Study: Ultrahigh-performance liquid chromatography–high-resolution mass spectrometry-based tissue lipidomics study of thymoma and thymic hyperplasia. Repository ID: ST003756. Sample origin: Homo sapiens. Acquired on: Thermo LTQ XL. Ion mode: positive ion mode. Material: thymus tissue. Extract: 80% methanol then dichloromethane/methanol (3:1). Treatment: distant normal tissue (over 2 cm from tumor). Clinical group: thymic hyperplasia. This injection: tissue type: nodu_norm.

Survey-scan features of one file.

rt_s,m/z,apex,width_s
879,740.637,5.3e3,27
879,688.547,3.8e3,6
879,638.654,3.6e3,14
879,246.243,3.1e3,22
879,908.767,2.9e3,5
880,794.685,4.1e4,9
880,660.638,2.1e4,33
880,157.133,5.4e3,14
880,707.895,4.6e3,7
880,1072.796,4.1e3,15
880,885.661,2.9e3,5
881,718.595,8.2e3,32
881,532.543,8.0e3,10
881,788.566,7.9e3,9
881,1052.825,4.8e3,8
882,828.701,1.9e4,22
882,673.537,5.3e3,34
882,684.200,3.6e3,55
882,666.636,3.5e3,10
882,794.967,3.3e3,8
882,741.641,3.2e3,25
882,884.730,3.1e3,9
883,820.700,2.6e4,11
883,792.668,1.1e4,22
883,196.863,8.3e3,4
883,833.207,7.4e3,5
883,883.249,6.9e3,5
883,888.300,3.9e3,4
884,978.831,1.8e4,16
885,801.636,4.9e3,9
885,256.175,4.7e3,96
885,727.576,3.5e3,7
885,696.611,2.9e3,13
886,821.703,1.3e4,12
886,823.664,9.4e3,8
886,960.730,6.3e3,6
886,1028.844,4.1e3,10
886,1073.801,3.9e3,16
886,818.682,3.7e3,23
886,119.089,3.4e3,71
887,709.513,3.2e4,37
887,846.619,3.2e4,12
887,878.698,2.7e4,7
887,871.644,1.7e4,9
887,608.596,1.3e4,5
887,550.626,1.3e4,33
887,833.707,1.2e4,7
887,802.713,7.8e3,7
887,920.752,6.7e3,14
887,910.746,6.5e3,11
887,998.797,5.4e3,5
887,518.454,4.9e3,31
887,1044.765,4.8e3,17
887,872.632,3.8e3,17
887,200.423,3.8e3,6
887,429.249,3.5e3,11
887,939.631,3.5e3,7
887,653.653,3.4e3,6
888,948.783,1.4e4,18
888,938.778,1.1e4,12
888,681.481,1.1e4,38
888,1000.815,7.3e3,31
888,198.747,5.8e3,21
888,1026.829,5.5e3,16
888,663.451,5.1e3,14
888,1005.624,4.0e3,8
888,780.632,3.8e3,47
888,746.591,3.6e3,5
888,601.522,3.5e3,14
888,794.984,3.3e3,15
889,620.633,6.1e4,6
889,634.612,3.6e4,7
889,598.575,2.0e4,51
889,776.650,1.0e4,8
889,679.669,9.0e3,6
889,628.549,8.2e3,80
889,947.771,4.1e3,36
889,814.668,3.7e3,5
889,569.567,3.7e3,50
889,1025.819,3.0e3,23
889,402.393,2.9e3,24
890,829.684,6.2e3,9
890,1002.831,5.6e3,27
890,551.629,5.3e3,35
890,694.596,4.0e3,6
890,586.538,3.4e3,30
890,429.259,3.3e3,9
890,664.585,3.1e3,18
890,724.606,3.0e3,27
890,579.532,3.0e3,10
890,338.341,2.9e3,20
891,852.681,9.8e3,7
891,722.626,7.0e3,8
891,667.506,5.5e3,14
891,980.790,4.8e3,36
891,640.621,4.6e3,43
891,846.698,4.0e3,5
891,921.755,3.6e3,12
891,998.305,3.1e3,7
892,684.612,3.3e4,15
